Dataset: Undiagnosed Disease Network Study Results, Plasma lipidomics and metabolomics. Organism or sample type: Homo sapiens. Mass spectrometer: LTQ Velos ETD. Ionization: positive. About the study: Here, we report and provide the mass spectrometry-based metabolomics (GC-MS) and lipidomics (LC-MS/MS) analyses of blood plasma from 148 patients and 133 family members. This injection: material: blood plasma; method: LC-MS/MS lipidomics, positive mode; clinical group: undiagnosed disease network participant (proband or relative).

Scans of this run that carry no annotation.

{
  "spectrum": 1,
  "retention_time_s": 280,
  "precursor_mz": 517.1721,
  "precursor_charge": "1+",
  "peaks": [[499.3872, 1.00], [457.1537, 0.50], [481.4681, 0.30], [500.4571, 0.21], [459.0620, 0.20], [401.2711, 0.19], [498.6629, 0.18], [473.2977, 0.12], [374.3393, 0.12], [403.3305, 0.12]]
}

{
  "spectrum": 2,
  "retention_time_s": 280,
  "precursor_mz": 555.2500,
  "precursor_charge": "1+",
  "peaks": [[497.2012, 1.00], [128.9531, 0.93], [357.1436, 0.67], [147.0799, 0.55], [537.5686, 0.51], [473.1205, 0.50], [315.1881, 0.45], [390.8814, 0.45], [436.8707, 0.44], [462.9051, 0.44]]
}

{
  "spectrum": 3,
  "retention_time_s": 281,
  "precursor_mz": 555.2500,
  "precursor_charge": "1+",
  "peaks": [[497.2629, 1.00], [537.6592, 0.67], [496.2074, 0.53], [536.8870, 0.32], [495.2786, 0.24], [473.1883, 0.22], [471.1171, 0.12], [547.0635, 0.12], [519.3246, 0.11], [511.0039, 0.09]]
}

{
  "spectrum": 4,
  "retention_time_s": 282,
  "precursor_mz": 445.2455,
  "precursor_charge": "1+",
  "peaks": [[427.4220, 1.00], [409.3324, 0.42], [429.0787, 0.32], [436.8602, 0.23], [385.4569, 0.18], [363.1335, 0.17], [372.8006, 0.12], [428.2449, 0.10], [400.9245, 0.09], [329.2701, 0.08]]
}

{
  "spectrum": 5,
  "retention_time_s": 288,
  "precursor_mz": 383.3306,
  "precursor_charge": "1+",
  "peaks": [[365.3027, 1.00], [247.2267, 0.19], [157.0699, 0.16], [366.3702, 0.15], [271.1809, 0.14], [348.3546, 0.11], [334.8183, 0.10], [323.0486, 0.09], [175.1750, 0.09], [355.3603, 0.07]]
}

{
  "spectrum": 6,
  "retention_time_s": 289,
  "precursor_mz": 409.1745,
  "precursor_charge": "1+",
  "peaks": [[391.1679, 1.00], [338.1824, 0.47], [326.8816, 0.30], [348.9411, 0.24], [400.4905, 0.15], [324.0613, 0.15], [373.0880, 0.14], [365.1786, 0.11], [392.3261, 0.11], [363.1998, 0.08]]
}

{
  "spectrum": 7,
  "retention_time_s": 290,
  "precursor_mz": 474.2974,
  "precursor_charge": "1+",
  "peaks": [[387.1924, 1.00], [456.3500, 0.66], [457.2177, 0.43], [438.2465, 0.24], [415.0042, 0.22], [455.3761, 0.19], [416.4940, 0.14], [439.4449, 0.13], [418.2193, 0.10], [420.3698, 0.09]]
}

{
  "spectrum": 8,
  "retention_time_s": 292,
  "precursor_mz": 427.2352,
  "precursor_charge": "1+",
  "peaks": [[262.9799, 1.00], [128.9534, 0.97], [409.3103, 0.73], [318.8994, 0.64], [344.8776, 0.59], [104.9920, 0.47], [269.1506, 0.45], [422.9155, 0.34], [115.0005, 0.33], [399.7757, 0.33]]
}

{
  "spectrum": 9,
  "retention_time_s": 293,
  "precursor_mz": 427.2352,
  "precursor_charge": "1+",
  "peaks": [[409.3373, 1.00], [269.2508, 0.62], [344.9719, 0.53], [367.3275, 0.35], [369.1237, 0.34], [410.2953, 0.31], [399.4086, 0.23], [391.2558, 0.17], [339.3745, 0.13], [408.6849, 0.13]]
}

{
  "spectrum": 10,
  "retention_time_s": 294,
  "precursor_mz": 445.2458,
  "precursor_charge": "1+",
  "peaks": [[427.3224, 1.00], [204.9396, 0.96], [128.9534, 0.95], [362.9301, 0.81], [409.3099, 0.67], [399.3250, 0.41], [341.0187, 0.32], [336.9496, 0.30], [220.9714, 0.29], [280.9130, 0.27]]
}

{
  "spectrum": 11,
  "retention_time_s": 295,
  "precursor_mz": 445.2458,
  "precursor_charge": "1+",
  "peaks": [[427.3075, 1.00], [409.3460, 0.35], [429.1541, 0.35], [363.0178, 0.28], [385.1578, 0.17], [436.7176, 0.14], [401.3699, 0.11], [428.2752, 0.10], [387.1448, 0.10], [399.3600, 0.09]]
}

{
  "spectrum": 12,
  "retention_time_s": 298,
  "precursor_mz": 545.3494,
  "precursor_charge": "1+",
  "peaks": [[527.3735, 1.00], [485.1826, 0.53], [487.1810, 0.46], [528.3177, 0.33], [469.4214, 0.28], [463.0212, 0.24], [460.3185, 0.23], [500.7780, 0.22], [375.2392, 0.21], [509.2272, 0.16]]
}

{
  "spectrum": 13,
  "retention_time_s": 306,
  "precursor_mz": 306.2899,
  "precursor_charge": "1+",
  "peaks": [[220.9272, 1.00], [288.2286, 0.79], [207.1516, 0.50], [289.2297, 0.45], [125.0745, 0.36], [247.0065, 0.32], [248.2601, 0.31], [278.2118, 0.31], [249.2683, 0.25], [191.1713, 0.24]]
}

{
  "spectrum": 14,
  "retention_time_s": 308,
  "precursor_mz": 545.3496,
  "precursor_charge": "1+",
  "peaks": [[527.4153, 1.00], [485.1054, 0.62], [526.7587, 0.44], [528.2952, 0.41], [487.2412, 0.38], [462.9604, 0.24], [509.4566, 0.21], [489.2352, 0.21], [536.3877, 0.21], [503.2555, 0.19]]
}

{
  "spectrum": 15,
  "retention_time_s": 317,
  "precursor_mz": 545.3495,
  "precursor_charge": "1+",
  "peaks": [[527.2500, 1.00], [486.9362, 0.68], [501.3376, 0.44], [485.1747, 0.42], [528.3970, 0.40], [509.3423, 0.27], [507.2335, 0.23], [463.1668, 0.22], [489.1629, 0.21], [249.1755, 0.20]]
}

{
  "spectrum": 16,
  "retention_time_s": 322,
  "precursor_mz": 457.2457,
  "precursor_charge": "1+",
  "peaks": [[439.1699, 1.00], [399.1819, 0.27], [397.0185, 0.26], [413.2339, 0.11], [371.9812, 0.11], [421.3235, 0.09], [374.8379, 0.07], [343.2884, 0.06], [334.8977, 0.06], [398.2665, 0.06]]
}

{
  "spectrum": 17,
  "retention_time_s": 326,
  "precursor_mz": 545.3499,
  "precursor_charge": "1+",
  "peaks": [[527.1889, 1.00], [485.1362, 0.59], [487.2447, 0.58], [486.1184, 0.22], [489.3073, 0.20], [395.2166, 0.17], [512.8624, 0.15], [528.0610, 0.14], [509.4644, 0.13], [446.1141, 0.13]]
}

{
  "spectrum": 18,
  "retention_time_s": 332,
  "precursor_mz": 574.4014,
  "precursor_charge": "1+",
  "peaks": [[487.3816, 1.00], [557.3571, 0.35], [556.4152, 0.33], [431.2047, 0.29], [517.2367, 0.14], [455.3502, 0.13], [555.6669, 0.11], [514.5714, 0.10], [485.3013, 0.10], [516.2808, 0.09]]
}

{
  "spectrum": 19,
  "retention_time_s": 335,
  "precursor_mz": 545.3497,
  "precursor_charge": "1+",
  "peaks": [[527.5017, 1.00], [485.5467, 0.36], [459.9768, 0.24], [487.2973, 0.22], [509.4691, 0.16], [460.9461, 0.14], [313.2522, 0.13], [416.2001, 0.13], [424.2985, 0.13], [184.1280, 0.13]]
}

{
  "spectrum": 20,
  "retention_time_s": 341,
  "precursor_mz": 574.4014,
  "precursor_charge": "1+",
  "peaks": [[487.3403, 1.00], [431.2737, 0.26], [556.4465, 0.23], [455.1295, 0.20], [557.4608, 0.18], [485.2885, 0.13], [514.2475, 0.08], [555.4305, 0.08], [473.2675, 0.05], [516.2445, 0.05]]
}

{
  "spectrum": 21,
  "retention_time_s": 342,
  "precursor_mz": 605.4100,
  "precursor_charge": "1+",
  "peaks": [[147.0806, 1.00], [547.3317, 0.09], [128.9533, 0.07], [486.2064, 0.06], [164.9212, 0.05], [119.0856, 0.04], [118.1216, 0.04], [449.1531, 0.04], [199.8533, 0.04], [436.9789, 0.04]]
}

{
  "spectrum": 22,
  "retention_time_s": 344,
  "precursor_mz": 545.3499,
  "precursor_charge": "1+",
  "peaks": [[527.3660, 1.00], [487.2320, 0.62], [460.0757, 0.61], [458.9178, 0.34], [303.3581, 0.33], [485.7106, 0.32], [509.5413, 0.32], [528.4604, 0.24], [461.3954, 0.19], [445.2585, 0.16]]
}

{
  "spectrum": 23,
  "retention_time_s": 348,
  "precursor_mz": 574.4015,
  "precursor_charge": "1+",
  "peaks": [[375.1714, 1.00], [485.2032, 0.78], [431.2342, 0.71], [455.1858, 0.21], [487.2961, 0.19], [473.1942, 0.06], [371.1647, 0.05], [516.2369, 0.03], [212.8319, 0.03], [279.2384, 0.03]]
}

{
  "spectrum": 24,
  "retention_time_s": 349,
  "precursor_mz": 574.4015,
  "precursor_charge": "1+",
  "peaks": [[487.2920, 1.00], [485.2197, 0.28], [431.2010, 0.26], [556.3911, 0.23], [557.3342, 0.13], [455.1470, 0.09], [555.5015, 0.09], [486.2099, 0.07], [488.9917, 0.05], [516.3254, 0.04]]
}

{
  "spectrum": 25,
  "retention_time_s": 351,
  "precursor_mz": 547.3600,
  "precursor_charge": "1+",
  "peaks": [[538.4404, 1.00], [529.1832, 0.33], [530.3439, 0.28], [475.2180, 0.10], [487.0446, 0.08], [539.3559, 0.06], [465.1230, 0.06], [371.0771, 0.05], [511.2713, 0.04], [489.2895, 0.04]]
}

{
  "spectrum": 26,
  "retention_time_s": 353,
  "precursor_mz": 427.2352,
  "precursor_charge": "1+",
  "peaks": [[409.3273, 1.00], [345.1428, 0.42], [269.1931, 0.31], [391.2806, 0.22], [315.2158, 0.21], [369.0836, 0.20], [410.2936, 0.17], [367.0189, 0.17], [364.7608, 0.11], [287.0841, 0.09]]
}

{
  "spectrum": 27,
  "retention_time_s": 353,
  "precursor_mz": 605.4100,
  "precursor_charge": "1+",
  "peaks": [[147.0805, 1.00], [486.2041, 0.06], [371.1614, 0.06], [119.0848, 0.06], [447.1502, 0.04], [128.9526, 0.04], [397.2663, 0.03], [118.1222, 0.03], [272.9149, 0.03], [299.7334, 0.03]]
}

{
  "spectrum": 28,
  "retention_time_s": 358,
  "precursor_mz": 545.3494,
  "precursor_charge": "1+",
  "peaks": [[527.4218, 1.00], [501.5011, 0.50], [460.9338, 0.32], [487.3597, 0.32], [135.0923, 0.25], [356.9009, 0.22], [489.1671, 0.19], [293.3511, 0.19], [393.2667, 0.18], [427.3969, 0.16]]
}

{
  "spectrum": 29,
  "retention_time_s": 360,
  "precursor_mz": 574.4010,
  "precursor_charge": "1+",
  "peaks": [[375.1713, 1.00], [431.2346, 0.67], [487.2968, 0.19], [455.1863, 0.15], [473.2007, 0.06], [319.1068, 0.04], [310.1155, 0.03], [563.1240, 0.03], [115.8545, 0.02], [531.9924, 0.02]]
}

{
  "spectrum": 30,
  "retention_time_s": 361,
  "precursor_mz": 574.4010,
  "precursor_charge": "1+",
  "peaks": [[487.2554, 1.00], [431.2599, 0.33], [455.1820, 0.09], [556.5105, 0.08], [555.5434, 0.06], [557.4005, 0.04], [514.0596, 0.04], [375.1497, 0.03], [537.6370, 0.02], [542.3953, 0.02]]
}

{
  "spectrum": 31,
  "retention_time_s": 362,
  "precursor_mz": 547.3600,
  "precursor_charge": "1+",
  "peaks": [[371.1620, 1.00], [262.2547, 0.80], [133.0858, 0.78], [528.5099, 0.62], [244.7447, 0.51], [262.9828, 0.49], [252.9861, 0.43], [221.7684, 0.42]]
}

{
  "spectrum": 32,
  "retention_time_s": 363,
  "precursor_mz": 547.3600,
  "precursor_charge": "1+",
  "peaks": [[538.4957, 1.00], [529.4755, 0.94], [530.3925, 0.59], [528.5557, 0.37], [487.2413, 0.32], [488.2225, 0.26], [511.4120, 0.17], [503.1357, 0.16], [489.1651, 0.15], [475.0496, 0.13]]
}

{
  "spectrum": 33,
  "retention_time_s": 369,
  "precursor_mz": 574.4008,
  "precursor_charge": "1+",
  "peaks": [[375.1726, 1.00], [431.2346, 0.75], [487.2966, 0.21], [455.1854, 0.10], [546.3513, 0.05], [147.9582, 0.04], [182.2263, 0.04], [484.9106, 0.04], [97.8722, 0.04], [394.0378, 0.04]]
}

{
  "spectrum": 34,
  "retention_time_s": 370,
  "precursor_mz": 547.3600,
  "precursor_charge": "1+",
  "peaks": [[529.4101, 1.00], [530.4223, 0.66], [487.2530, 0.65], [488.2311, 0.49], [538.5476, 0.25], [528.5327, 0.22], [501.5262, 0.12], [517.7196, 0.11], [249.0473, 0.11], [505.2500, 0.10]]
}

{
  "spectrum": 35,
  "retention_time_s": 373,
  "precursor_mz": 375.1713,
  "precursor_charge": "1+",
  "peaks": [[319.1095, 1.00], [263.0469, 0.54], [375.1720, 0.48]]
}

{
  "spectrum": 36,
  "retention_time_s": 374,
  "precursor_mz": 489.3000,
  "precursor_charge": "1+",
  "peaks": [[377.1780, 1.00], [376.1756, 0.64], [433.2412, 0.21], [320.1124, 0.16], [321.1142, 0.12], [375.1716, 0.10], [432.2379, 0.06], [471.3405, 0.05], [319.1106, 0.05], [268.1425, 0.04]]
}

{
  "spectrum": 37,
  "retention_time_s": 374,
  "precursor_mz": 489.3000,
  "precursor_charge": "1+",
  "peaks": [[433.2347, 1.00], [432.2369, 0.30], [377.1700, 0.12], [471.3205, 0.10], [376.1896, 0.07], [472.3802, 0.06], [431.1696, 0.04], [303.2505, 0.02], [375.2050, 0.02]]
}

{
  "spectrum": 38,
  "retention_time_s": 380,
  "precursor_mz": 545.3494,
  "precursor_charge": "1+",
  "peaks": [[184.0732, 1.00], [185.0768, 0.19], [484.1886, 0.05], [277.2517, 0.04], [292.3303, 0.04], [109.0163, 0.03], [210.0675, 0.03], [496.0188, 0.03], [98.9623, 0.03], [457.0848, 0.03]]
}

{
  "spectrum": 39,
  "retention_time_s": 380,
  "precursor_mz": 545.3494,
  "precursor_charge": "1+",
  "peaks": [[184.0987, 1.00], [527.3896, 0.99], [185.0956, 0.27], [484.2391, 0.11], [463.2177, 0.11], [509.4514, 0.09], [485.3912, 0.07], [486.2675, 0.07], [487.1665, 0.07], [526.7042, 0.06]]
}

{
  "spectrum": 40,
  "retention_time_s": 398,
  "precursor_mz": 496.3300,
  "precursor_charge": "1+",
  "peaks": [[478.3627, 1.00], [184.0630, 0.20], [479.3886, 0.15], [477.3494, 0.14], [185.0936, 0.07], [255.1720, 0.06], [186.1045, 0.05], [104.1091, 0.05], [476.3425, 0.05], [105.0524, 0.02]]
}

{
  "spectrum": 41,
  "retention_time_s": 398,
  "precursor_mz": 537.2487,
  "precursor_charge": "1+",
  "peaks": [[466.2914, 1.00], [346.3329, 0.19], [192.0032, 0.18], [104.1069, 0.13], [339.2503, 0.11], [448.2793, 0.09], [120.9661, 0.08], [273.0292, 0.07], [340.2529, 0.07], [343.2621, 0.06]]
}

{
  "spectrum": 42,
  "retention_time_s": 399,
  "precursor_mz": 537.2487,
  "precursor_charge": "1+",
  "peaks": [[519.4216, 1.00], [466.3177, 0.95], [479.1935, 0.61], [528.5012, 0.21], [518.5024, 0.20], [501.4145, 0.17], [520.1808, 0.16], [379.3048, 0.11], [477.3992, 0.10], [339.3924, 0.10]]
}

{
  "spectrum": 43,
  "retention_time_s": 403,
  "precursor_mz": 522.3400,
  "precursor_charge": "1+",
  "peaks": [[184.0734, 1.00], [185.0771, 0.38], [186.0778, 0.25], [458.4070, 0.09], [486.4006, 0.05], [468.3933, 0.05], [457.4055, 0.04], [104.1067, 0.04], [504.4137, 0.04], [504.3363, 0.03]]
}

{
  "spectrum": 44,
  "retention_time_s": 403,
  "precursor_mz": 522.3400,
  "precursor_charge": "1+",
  "peaks": [[504.3396, 1.00], [184.0566, 0.64], [185.0317, 0.28], [186.0421, 0.20], [503.4318, 0.15], [486.3717, 0.13], [485.3816, 0.08], [457.4029, 0.07], [468.4607, 0.06], [458.3662, 0.06]]
}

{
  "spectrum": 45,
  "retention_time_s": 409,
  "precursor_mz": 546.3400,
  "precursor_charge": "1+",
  "peaks": [[184.0732, 1.00], [104.1068, 0.41], [185.0769, 0.36], [186.0777, 0.23], [546.3455, 0.17], [105.1101, 0.12], [528.3359, 0.09]]
}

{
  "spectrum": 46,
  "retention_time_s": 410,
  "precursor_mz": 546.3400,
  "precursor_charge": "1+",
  "peaks": [[528.2950, 1.00], [527.3105, 0.39], [184.0001, 0.24], [529.2809, 0.15], [185.0148, 0.09], [185.9986, 0.05], [526.2828, 0.03]]
}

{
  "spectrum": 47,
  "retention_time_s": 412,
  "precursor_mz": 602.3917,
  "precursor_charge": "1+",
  "peaks": [[104.1068, 1.00], [483.2484, 0.45], [486.2825, 0.17], [542.3199, 0.13], [485.2561, 0.08], [266.0623, 0.07], [221.0051, 0.06], [502.3264, 0.05], [107.0326, 0.03], [235.1349, 0.03]]
}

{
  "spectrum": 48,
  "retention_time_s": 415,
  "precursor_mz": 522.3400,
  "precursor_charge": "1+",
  "peaks": [[184.0732, 1.00], [104.1067, 0.45], [185.0770, 0.37], [186.0776, 0.27], [522.3450, 0.14], [105.1101, 0.13], [504.3358, 0.08], [124.9995, 0.02]]
}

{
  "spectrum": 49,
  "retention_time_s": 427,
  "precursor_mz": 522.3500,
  "peaks": [[461.2037, 1.00], [184.0733, 0.30], [522.3444, 0.18], [167.9797, 0.18], [104.1068, 0.17], [185.0769, 0.11], [186.0778, 0.07], [504.3347, 0.05], [105.1101, 0.05], [479.2168, 0.04]]
}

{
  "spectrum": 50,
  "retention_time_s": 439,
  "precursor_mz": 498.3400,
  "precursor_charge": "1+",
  "peaks": [[184.0732, 1.00], [185.0769, 0.42], [186.0778, 0.29], [104.1067, 0.04], [498.3460, 0.03], [480.3354, 0.03]]
}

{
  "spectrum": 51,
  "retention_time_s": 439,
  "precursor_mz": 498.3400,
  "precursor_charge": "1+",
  "peaks": [[480.2980, 1.00], [184.0389, 0.87], [185.0270, 0.39], [479.3333, 0.38], [186.0135, 0.24], [478.3247, 0.05]]
}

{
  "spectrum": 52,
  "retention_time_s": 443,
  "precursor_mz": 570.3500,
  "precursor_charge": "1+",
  "peaks": [[184.0733, 1.00], [104.1068, 0.59], [510.2670, 0.16], [570.3552, 0.16], [511.2703, 0.12], [552.3451, 0.09], [146.9818, 0.03], [105.1100, 0.02], [258.1101, 0.02], [478.2613, 0.02]]
}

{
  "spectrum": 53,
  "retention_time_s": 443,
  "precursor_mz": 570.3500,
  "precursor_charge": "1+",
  "peaks": [[552.3882, 1.00], [184.0815, 0.17], [510.2921, 0.12], [553.4447, 0.11], [511.2884, 0.07], [371.2003, 0.02]]
}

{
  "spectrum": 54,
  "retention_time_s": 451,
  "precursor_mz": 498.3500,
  "peaks": [[184.0732, 1.00], [498.3453, 0.51], [104.1068, 0.43], [185.0769, 0.40], [186.0777, 0.30], [480.3351, 0.14], [105.1101, 0.13], [167.9799, 0.05], [437.2038, 0.05], [185.9899, 0.03]]
}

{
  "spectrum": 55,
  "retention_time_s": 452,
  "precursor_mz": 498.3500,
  "peaks": [[480.3116, 1.00], [479.3566, 0.74], [184.0164, 0.35], [185.0174, 0.16], [104.0688, 0.08], [186.0604, 0.07], [478.3414, 0.04], [105.0851, 0.04]]
}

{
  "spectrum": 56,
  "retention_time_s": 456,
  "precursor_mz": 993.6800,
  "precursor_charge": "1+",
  "peaks": [[184.0734, 1.00], [497.3434, 0.62], [104.1068, 0.59], [496.3402, 0.41], [498.3461, 0.39], [185.0771, 0.19], [479.3329, 0.11], [105.1102, 0.11], [478.3293, 0.08], [480.3359, 0.07]]
}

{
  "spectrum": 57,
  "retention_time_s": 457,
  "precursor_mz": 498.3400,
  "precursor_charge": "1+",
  "peaks": [[184.0733, 1.00], [104.1068, 0.49], [185.0769, 0.42], [186.0778, 0.31], [498.3459, 0.31], [105.1101, 0.17], [480.3351, 0.14], [315.2797, 0.02]]
}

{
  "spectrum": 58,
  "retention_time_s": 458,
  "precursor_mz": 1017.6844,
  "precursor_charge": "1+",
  "peaks": [[184.0732, 1.00], [496.3397, 0.26], [104.1068, 0.16], [522.3555, 0.06], [478.3291, 0.05], [124.9998, 0.02]]
}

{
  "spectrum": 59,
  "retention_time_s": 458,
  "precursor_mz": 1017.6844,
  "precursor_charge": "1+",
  "peaks": [[496.3177, 1.00], [522.3057, 0.98], [625.4466, 0.43], [478.2973, 0.17], [504.3065, 0.13], [510.3397, 0.09], [679.3950, 0.08], [536.4135, 0.08], [958.6721, 0.03]]
}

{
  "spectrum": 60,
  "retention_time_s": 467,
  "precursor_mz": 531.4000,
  "peaks": [[184.0734, 1.00], [531.4050, 0.65], [104.1068, 0.47], [185.0771, 0.37], [186.0779, 0.27], [513.3954, 0.18], [105.1102, 0.16]]
}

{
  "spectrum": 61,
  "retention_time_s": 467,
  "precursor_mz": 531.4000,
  "peaks": [[513.4111, 1.00], [512.4390, 0.41], [184.0518, 0.24], [185.0479, 0.09], [186.0257, 0.05], [511.4189, 0.05]]
}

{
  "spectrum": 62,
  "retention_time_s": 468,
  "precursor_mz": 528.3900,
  "peaks": [[184.0732, 1.00], [104.1068, 0.47], [528.3961, 0.39], [500.6115, 0.07], [342.0430, 0.07], [365.8242, 0.06], [338.1546, 0.06], [464.1061, 0.06], [117.9479, 0.06], [269.9850, 0.05]]
}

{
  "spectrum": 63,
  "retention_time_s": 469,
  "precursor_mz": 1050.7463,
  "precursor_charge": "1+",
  "peaks": [[184.0735, 1.00], [529.3998, 0.60], [104.1069, 0.59], [522.3558, 0.58], [511.3893, 0.10], [504.3455, 0.10], [258.1102, 0.03], [124.9998, 0.02]]
}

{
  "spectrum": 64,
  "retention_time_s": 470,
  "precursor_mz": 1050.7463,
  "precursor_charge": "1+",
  "peaks": [[522.3250, 1.00], [529.3618, 0.99], [632.4448, 0.34], [625.4239, 0.31], [511.3698, 0.17], [504.3220, 0.17], [536.3093, 0.07], [543.3676, 0.06], [528.5294, 0.04], [523.3453, 0.02]]
}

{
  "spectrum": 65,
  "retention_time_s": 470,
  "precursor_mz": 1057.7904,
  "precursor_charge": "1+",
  "peaks": [[529.3994, 1.00], [184.0733, 0.87], [104.1068, 0.53], [511.3888, 0.17], [346.3336, 0.02], [258.1101, 0.02], [124.9998, 0.02], [528.3967, 0.02]]
}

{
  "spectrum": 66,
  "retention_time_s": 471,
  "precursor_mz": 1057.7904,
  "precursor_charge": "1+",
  "peaks": [[529.3975, 1.00], [632.4395, 0.33], [511.3633, 0.16], [543.3954, 0.06], [528.5652, 0.04], [530.4550, 0.03]]
}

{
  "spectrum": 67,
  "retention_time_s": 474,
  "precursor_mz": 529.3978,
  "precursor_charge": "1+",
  "peaks": [[184.0732, 1.00], [104.1068, 0.38], [185.0769, 0.23], [512.3922, 0.11], [105.1101, 0.08], [347.3365, 0.03]]
}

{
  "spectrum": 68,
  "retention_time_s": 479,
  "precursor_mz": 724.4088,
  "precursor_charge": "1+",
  "peaks": [[581.2421, 1.00], [637.3034, 0.51], [525.1768, 0.22], [526.1654, 0.06], [393.0843, 0.04], [350.2513, 0.04], [520.4995, 0.04], [320.3816, 0.04], [161.0958, 0.04], [469.0750, 0.03]]
}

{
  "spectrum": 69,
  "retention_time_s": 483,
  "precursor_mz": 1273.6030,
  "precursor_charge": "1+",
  "peaks": [[581.2420, 1.00], [525.1823, 0.30], [637.3069, 0.26], [393.0868, 0.10], [337.0256, 0.06], [526.1577, 0.05], [121.0741, 0.04], [502.2723, 0.03], [574.0911, 0.03], [1226.0415, 0.03]]
}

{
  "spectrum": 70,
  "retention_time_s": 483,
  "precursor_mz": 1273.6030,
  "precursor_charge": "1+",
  "peaks": [[637.2380, 1.00], [581.2067, 0.40], [525.1364, 0.13], [469.0500, 0.03]]
}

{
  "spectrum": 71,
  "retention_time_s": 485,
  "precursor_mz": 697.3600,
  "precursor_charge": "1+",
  "peaks": [[637.3068, 1.00], [638.3692, 0.35], [659.3793, 0.04], [688.3484, 0.03], [660.7673, 0.02], [679.7511, 0.02]]
}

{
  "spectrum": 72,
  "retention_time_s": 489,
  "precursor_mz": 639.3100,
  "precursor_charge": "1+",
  "peaks": [[583.2493, 1.00], [527.1865, 0.30], [582.2468, 0.20], [639.3116, 0.15], [526.1838, 0.13], [394.0895, 0.07], [395.0919, 0.07], [393.0863, 0.04], [471.1242, 0.03], [338.0270, 0.03]]
}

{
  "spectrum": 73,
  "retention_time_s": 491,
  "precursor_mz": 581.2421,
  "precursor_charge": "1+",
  "peaks": [[581.2424, 1.00], [525.1801, 0.90], [393.0862, 0.41], [337.0236, 0.27], [469.1176, 0.19], [239.0469, 0.05], [147.1169, 0.05], [295.1092, 0.03]]
}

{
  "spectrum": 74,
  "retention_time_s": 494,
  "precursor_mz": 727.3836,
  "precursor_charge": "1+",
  "peaks": [[669.3316, 1.00], [613.2692, 0.81], [369.1831, 0.35], [557.2061, 0.13], [313.1164, 0.06], [526.1595, 0.06], [525.1580, 0.05], [727.3769, 0.05], [172.9618, 0.04], [622.0378, 0.04]]
}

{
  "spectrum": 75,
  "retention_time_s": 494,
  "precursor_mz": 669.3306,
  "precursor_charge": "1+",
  "peaks": [[613.2697, 1.00], [369.1826, 0.98], [557.2067, 0.54], [669.3320, 0.46], [313.1203, 0.30], [181.0262, 0.17], [283.1096, 0.11], [245.0938, 0.07], [501.1443, 0.03], [383.1987, 0.03]]
}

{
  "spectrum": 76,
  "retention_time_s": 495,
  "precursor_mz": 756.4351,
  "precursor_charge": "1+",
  "peaks": [[669.3313, 1.00], [613.2690, 0.98], [369.1823, 0.49], [557.2059, 0.28], [313.1201, 0.09], [283.1093, 0.04], [181.0261, 0.03], [245.0940, 0.02], [339.1722, 0.02]]
}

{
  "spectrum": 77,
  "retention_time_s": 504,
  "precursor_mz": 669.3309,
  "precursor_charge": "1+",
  "peaks": [[369.1823, 1.00], [613.2690, 0.98], [557.2060, 0.55], [669.3315, 0.46], [313.1199, 0.28], [181.0261, 0.17], [283.1093, 0.12], [245.0937, 0.07], [189.0312, 0.04], [501.1449, 0.03]]
}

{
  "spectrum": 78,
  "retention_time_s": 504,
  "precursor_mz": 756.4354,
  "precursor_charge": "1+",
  "peaks": [[669.3317, 1.00], [613.2691, 0.98], [369.1825, 0.48], [557.2067, 0.28], [184.0729, 0.11], [313.1198, 0.07], [311.2927, 0.06], [283.1090, 0.05], [181.0259, 0.04]]
}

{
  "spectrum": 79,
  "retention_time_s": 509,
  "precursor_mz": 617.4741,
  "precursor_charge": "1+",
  "peaks": [[617.4811, 1.00], [337.1960, 0.18], [339.2209, 0.12], [532.3309, 0.04], [599.4635, 0.04], [433.2357, 0.03], [338.2964, 0.02], [600.4615, 0.01], [559.1898, 0.01], [535.3036, 0.01]]
}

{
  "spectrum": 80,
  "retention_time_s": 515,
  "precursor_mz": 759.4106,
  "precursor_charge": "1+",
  "peaks": [[401.2083, 1.00], [184.0732, 0.24], [245.0935, 0.15], [701.3590, 0.12], [241.0621, 0.11], [677.3997, 0.09], [164.9205, 0.04], [301.1570, 0.04], [189.0319, 0.03], [371.2000, 0.02]]
}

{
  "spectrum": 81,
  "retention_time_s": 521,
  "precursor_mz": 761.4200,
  "peaks": [[184.0733, 1.00], [402.2117, 0.37], [703.3635, 0.36], [401.2088, 0.31], [403.2148, 0.30], [679.4207, 0.23], [641.4091, 0.18], [164.9202, 0.17], [185.0767, 0.10], [678.4082, 0.09]]
}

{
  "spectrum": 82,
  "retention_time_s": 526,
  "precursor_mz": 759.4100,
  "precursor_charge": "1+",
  "peaks": [[184.0732, 1.00], [401.2085, 0.82], [677.4048, 0.16], [245.0937, 0.14], [283.2617, 0.09], [701.3572, 0.08], [241.0618, 0.08], [164.9210, 0.07], [185.0776, 0.05], [661.4446, 0.04]]
}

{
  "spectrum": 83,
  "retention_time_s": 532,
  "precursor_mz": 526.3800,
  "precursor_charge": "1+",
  "peaks": [[184.0734, 1.00], [185.0771, 0.36], [186.0778, 0.27], [104.1069, 0.04], [508.3668, 0.04], [526.3839, 0.03]]
}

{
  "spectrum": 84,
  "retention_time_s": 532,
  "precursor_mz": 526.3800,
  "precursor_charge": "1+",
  "peaks": [[508.3977, 1.00], [184.0842, 0.61], [185.0815, 0.28], [186.0859, 0.21], [506.4266, 0.04], [509.4046, 0.04]]
}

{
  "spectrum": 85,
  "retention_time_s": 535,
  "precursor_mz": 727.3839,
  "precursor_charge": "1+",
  "peaks": [[669.3901, 1.00], [645.5876, 0.42], [668.3136, 0.29], [633.0939, 0.25], [709.4454, 0.21], [642.4332, 0.21], [621.3528, 0.19], [471.2845, 0.16], [373.4097, 0.14], [184.0565, 0.13]]
}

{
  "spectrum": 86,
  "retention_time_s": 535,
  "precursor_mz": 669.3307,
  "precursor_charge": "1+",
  "peaks": [[369.1827, 1.00], [613.2697, 0.95], [557.2068, 0.58], [669.3319, 0.40], [313.1203, 0.33], [181.0263, 0.19], [283.1097, 0.13], [245.0939, 0.08], [501.1445, 0.04], [383.1984, 0.03]]
}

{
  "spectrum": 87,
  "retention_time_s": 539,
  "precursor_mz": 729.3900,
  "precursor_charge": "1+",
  "peaks": [[670.3632, 1.00], [671.3538, 0.52], [644.5388, 0.50], [647.3397, 0.27], [711.4750, 0.26], [712.4990, 0.19], [669.3642, 0.19], [614.3181, 0.11], [688.5502, 0.10], [683.3260, 0.07]]
}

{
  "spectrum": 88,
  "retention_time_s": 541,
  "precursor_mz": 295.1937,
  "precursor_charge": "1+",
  "peaks": [[277.1332, 1.00], [259.2389, 0.17], [221.1352, 0.12], [239.1319, 0.09], [263.2669, 0.07], [171.0247, 0.07], [267.2034, 0.06], [278.1603, 0.05], [253.0421, 0.05], [241.3043, 0.04]]
}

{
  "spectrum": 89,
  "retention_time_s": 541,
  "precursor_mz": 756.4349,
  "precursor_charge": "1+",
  "peaks": [[613.2686, 1.00], [669.3312, 0.64], [369.1822, 0.50], [557.2059, 0.45], [313.1199, 0.16], [283.1091, 0.06], [184.0731, 0.05], [538.2515, 0.04], [181.0258, 0.04], [245.0937, 0.03]]
}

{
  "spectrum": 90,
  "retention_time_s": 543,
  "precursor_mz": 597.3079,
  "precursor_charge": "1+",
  "peaks": [[579.4859, 1.00], [404.3798, 0.23], [319.2294, 0.11], [578.5500, 0.09], [515.3304, 0.09], [544.4065, 0.09], [497.4956, 0.08], [403.4398, 0.07], [539.3824, 0.06], [301.3730, 0.05]]
}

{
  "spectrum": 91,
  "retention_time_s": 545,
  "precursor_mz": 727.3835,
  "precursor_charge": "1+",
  "peaks": [[669.4430, 1.00], [709.4051, 0.88], [642.3357, 0.88], [667.4625, 0.82], [645.4032, 0.76], [635.3549, 0.51], [668.7664, 0.51], [563.2884, 0.49], [377.1273, 0.45], [447.4612, 0.33]]
}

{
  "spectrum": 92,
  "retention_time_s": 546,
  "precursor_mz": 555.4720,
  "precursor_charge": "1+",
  "peaks": [[537.4301, 1.00], [128.9534, 0.89], [264.2702, 0.63], [537.5764, 0.60], [473.2437, 0.50], [492.4181, 0.49], [419.1165, 0.46], [203.0123, 0.41], [301.1110, 0.40], [199.1084, 0.35]]
}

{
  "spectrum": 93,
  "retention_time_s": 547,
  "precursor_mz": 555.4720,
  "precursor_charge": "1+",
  "peaks": [[537.4645, 1.00], [538.4867, 0.40], [497.3893, 0.25], [519.4802, 0.22], [399.9117, 0.16], [547.0558, 0.16], [311.2434, 0.10], [473.4270, 0.10], [471.2274, 0.09], [383.4102, 0.08]]
}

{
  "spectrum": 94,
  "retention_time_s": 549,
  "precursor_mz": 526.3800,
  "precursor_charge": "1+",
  "peaks": [[184.0733, 1.00], [104.1068, 0.41], [185.0770, 0.37], [526.3774, 0.27], [186.0777, 0.24], [105.1101, 0.13], [508.3667, 0.13], [507.3659, 0.02], [343.3113, 0.02]]
}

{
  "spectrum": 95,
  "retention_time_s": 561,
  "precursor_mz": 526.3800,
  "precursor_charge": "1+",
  "peaks": [[184.0733, 1.00], [104.1068, 0.45], [185.0770, 0.39], [526.3774, 0.32], [186.0778, 0.28], [105.1101, 0.15], [508.3670, 0.14], [343.3123, 0.03]]
}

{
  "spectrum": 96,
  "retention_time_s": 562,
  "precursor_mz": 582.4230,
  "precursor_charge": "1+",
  "peaks": [[526.3502, 1.00], [524.5137, 0.91], [565.4868, 0.58], [441.7839, 0.30], [525.2917, 0.25], [564.5059, 0.21], [354.2569, 0.18], [527.3840, 0.13], [353.2630, 0.08], [523.3956, 0.08]]
}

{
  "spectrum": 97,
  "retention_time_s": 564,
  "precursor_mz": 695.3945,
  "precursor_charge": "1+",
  "peaks": [[637.3416, 1.00], [581.2792, 0.33], [695.3931, 0.16], [353.1882, 0.15], [128.9535, 0.12], [367.7891, 0.04], [635.3928, 0.04], [402.3601, 0.03], [593.3929, 0.03], [465.2203, 0.03]]
}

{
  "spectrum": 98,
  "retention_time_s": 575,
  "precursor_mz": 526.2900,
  "peaks": [[526.2877, 1.00], [465.2348, 0.80], [184.0731, 0.20], [167.9798, 0.20], [104.1067, 0.11], [185.0767, 0.06], [186.0774, 0.06], [444.2081, 0.05], [508.3700, 0.05], [482.3774, 0.05]]
}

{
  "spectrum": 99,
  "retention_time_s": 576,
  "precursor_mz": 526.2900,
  "peaks": [[465.2320, 1.00], [508.4005, 0.41], [509.4467, 0.12], [482.4407, 0.08], [444.3646, 0.05], [184.0854, 0.05], [490.4145, 0.04], [470.2757, 0.03], [507.4208, 0.03], [468.4606, 0.03]]
}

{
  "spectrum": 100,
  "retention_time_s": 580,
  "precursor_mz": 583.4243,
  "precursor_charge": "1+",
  "peaks": [[565.4329, 1.00], [525.4404, 0.81], [527.2772, 0.61], [215.0457, 0.37], [566.4332, 0.31], [501.1590, 0.30], [523.3127, 0.29], [539.4114, 0.23], [541.3358, 0.17], [453.2076, 0.16]]
}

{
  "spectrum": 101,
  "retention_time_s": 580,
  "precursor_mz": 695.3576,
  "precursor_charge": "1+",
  "peaks": [[637.3049, 1.00], [184.0733, 0.37], [128.9536, 0.13], [164.9202, 0.11], [637.4125, 0.10], [613.4063, 0.05], [581.2463, 0.04], [309.2792, 0.04], [525.1837, 0.04], [311.8354, 0.03]]
}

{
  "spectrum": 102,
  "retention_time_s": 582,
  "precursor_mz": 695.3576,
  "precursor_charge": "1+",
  "peaks": [[637.4374, 1.00], [677.4973, 0.45], [613.3206, 0.37], [635.2769, 0.34], [610.1312, 0.22], [453.2524, 0.22], [636.7589, 0.18], [461.4289, 0.17], [659.3799, 0.16], [471.1445, 0.14]]
}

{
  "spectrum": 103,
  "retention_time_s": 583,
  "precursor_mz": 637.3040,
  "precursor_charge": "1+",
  "peaks": [[581.3125, 1.00], [393.1326, 0.57], [337.0549, 0.21], [525.2292, 0.21], [469.1260, 0.15], [413.0956, 0.10], [449.2017, 0.05], [363.2353, 0.03], [371.2825, 0.03]]
}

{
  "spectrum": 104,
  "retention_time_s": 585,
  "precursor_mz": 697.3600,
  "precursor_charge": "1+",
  "peaks": [[637.3040, 1.00], [638.3067, 0.30], [128.9535, 0.25], [184.0733, 0.19], [639.4181, 0.15], [380.9181, 0.07], [693.5131, 0.07], [121.0567, 0.06], [589.5834, 0.06], [185.0752, 0.06]]
}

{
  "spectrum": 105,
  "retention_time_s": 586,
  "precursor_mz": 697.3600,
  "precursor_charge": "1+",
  "peaks": [[637.4274, 1.00], [638.4680, 0.50], [615.2122, 0.38], [639.5005, 0.23], [679.5483, 0.19], [612.2793, 0.16], [680.5109, 0.15], [599.4676, 0.12], [654.3919, 0.10], [613.2885, 0.06]]
}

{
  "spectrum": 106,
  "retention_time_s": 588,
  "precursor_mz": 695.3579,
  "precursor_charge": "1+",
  "peaks": [[637.4924, 1.00], [635.3358, 0.65], [677.5893, 0.65], [613.5262, 0.64], [453.2831, 0.62], [678.4853, 0.47], [610.2494, 0.37], [575.5588, 0.34], [523.4799, 0.32], [634.5613, 0.30]]
}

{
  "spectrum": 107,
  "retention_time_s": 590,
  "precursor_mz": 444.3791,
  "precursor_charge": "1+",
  "peaks": [[426.3697, 1.00], [444.3748, 0.87], [427.3160, 0.76], [362.8923, 0.58], [257.2820, 0.45], [386.2473, 0.35], [324.3273, 0.34], [361.6959, 0.33], [285.1621, 0.28], [359.0303, 0.26]]
}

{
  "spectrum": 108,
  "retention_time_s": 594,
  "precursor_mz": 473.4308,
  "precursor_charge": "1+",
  "peaks": [[244.1568, 1.00], [173.0961, 0.58], [228.1889, 0.32], [209.1613, 0.23], [286.2877, 0.21], [226.1676, 0.21], [163.1373, 0.20], [198.1621, 0.14], [191.1617, 0.13], [417.2799, 0.12]]
}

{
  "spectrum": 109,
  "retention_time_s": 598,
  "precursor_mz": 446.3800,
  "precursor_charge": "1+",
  "peaks": [[428.2321, 1.00], [386.2337, 0.52], [429.3499, 0.45], [430.1118, 0.28], [388.2649, 0.23], [387.2990, 0.21], [360.8960, 0.19], [437.3974, 0.16], [362.0582, 0.12], [411.1352, 0.11]]
}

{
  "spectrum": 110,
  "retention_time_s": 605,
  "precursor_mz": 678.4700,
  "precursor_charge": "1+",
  "peaks": [[184.0490, 1.00], [661.4020, 0.17], [621.2700, 0.07], [593.2338, 0.06], [660.4781, 0.06], [620.4054, 0.05], [597.2333, 0.04], [618.3209, 0.04], [596.4380, 0.04], [619.5189, 0.03]]
}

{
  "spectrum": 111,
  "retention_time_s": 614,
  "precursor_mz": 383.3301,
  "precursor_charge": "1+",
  "peaks": [[365.3289, 1.00], [383.3291, 0.95], [323.0680, 0.18], [247.2090, 0.14], [324.2369, 0.10], [163.0536, 0.10], [301.1002, 0.09], [355.3407, 0.08], [239.1965, 0.08], [366.2570, 0.08]]
}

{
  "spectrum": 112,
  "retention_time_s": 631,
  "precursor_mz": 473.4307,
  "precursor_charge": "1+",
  "peaks": [[418.1722, 1.00], [244.1261, 0.81], [417.1773, 0.65], [286.2646, 0.58], [228.1064, 0.54], [455.3485, 0.37], [173.0485, 0.32], [198.2246, 0.24], [209.1483, 0.20], [314.2972, 0.17]]
}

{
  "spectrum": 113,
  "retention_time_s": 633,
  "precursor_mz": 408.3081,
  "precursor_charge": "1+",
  "peaks": [[390.1572, 1.00], [362.3326, 0.73], [250.2200, 0.65], [391.2488, 0.49], [221.2731, 0.48], [326.9436, 0.48], [266.1737, 0.45], [348.1018, 0.43], [322.8792, 0.36], [321.1683, 0.35]]
}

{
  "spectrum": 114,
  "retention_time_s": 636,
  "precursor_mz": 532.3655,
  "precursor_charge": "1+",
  "peaks": [[371.1644, 1.00], [128.9538, 0.69], [513.4301, 0.59], [165.0904, 0.48], [440.0685, 0.42], [520.1859, 0.41], [274.0617, 0.41], [116.9616, 0.40], [286.6866, 0.38], [465.7523, 0.38]]
}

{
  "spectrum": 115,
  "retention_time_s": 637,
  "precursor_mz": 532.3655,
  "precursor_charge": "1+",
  "peaks": [[515.3403, 1.00], [514.4667, 0.77], [447.0696, 0.60], [496.4698, 0.31], [495.4696, 0.29], [472.2326, 0.23], [450.9328, 0.19], [513.4023, 0.18], [474.1382, 0.14], [390.4463, 0.11]]
}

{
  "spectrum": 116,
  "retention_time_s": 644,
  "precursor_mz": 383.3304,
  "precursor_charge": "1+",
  "peaks": [[365.2515, 1.00], [323.2306, 0.21], [327.1620, 0.15], [157.0652, 0.15], [366.2466, 0.13], [324.3307, 0.11], [325.1920, 0.09], [355.3120, 0.08], [295.3140, 0.08], [253.1449, 0.07]]
}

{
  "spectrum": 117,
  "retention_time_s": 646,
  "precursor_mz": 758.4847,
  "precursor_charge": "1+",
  "peaks": [[699.9200, 1.00], [183.9976, 0.54], [700.9303, 0.25], [698.8808, 0.16], [740.4706, 0.12], [476.2401, 0.10], [676.4336, 0.09], [281.0477, 0.08], [503.0925, 0.08], [741.4078, 0.08]]
}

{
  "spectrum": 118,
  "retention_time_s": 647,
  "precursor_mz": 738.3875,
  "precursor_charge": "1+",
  "peaks": [[548.1672, 1.00], [679.5562, 0.15], [721.5664, 0.08], [680.5604, 0.07], [694.4778, 0.06], [720.5369, 0.05], [656.2495, 0.05], [520.2256, 0.05], [678.3847, 0.05], [184.0889, 0.05]]
}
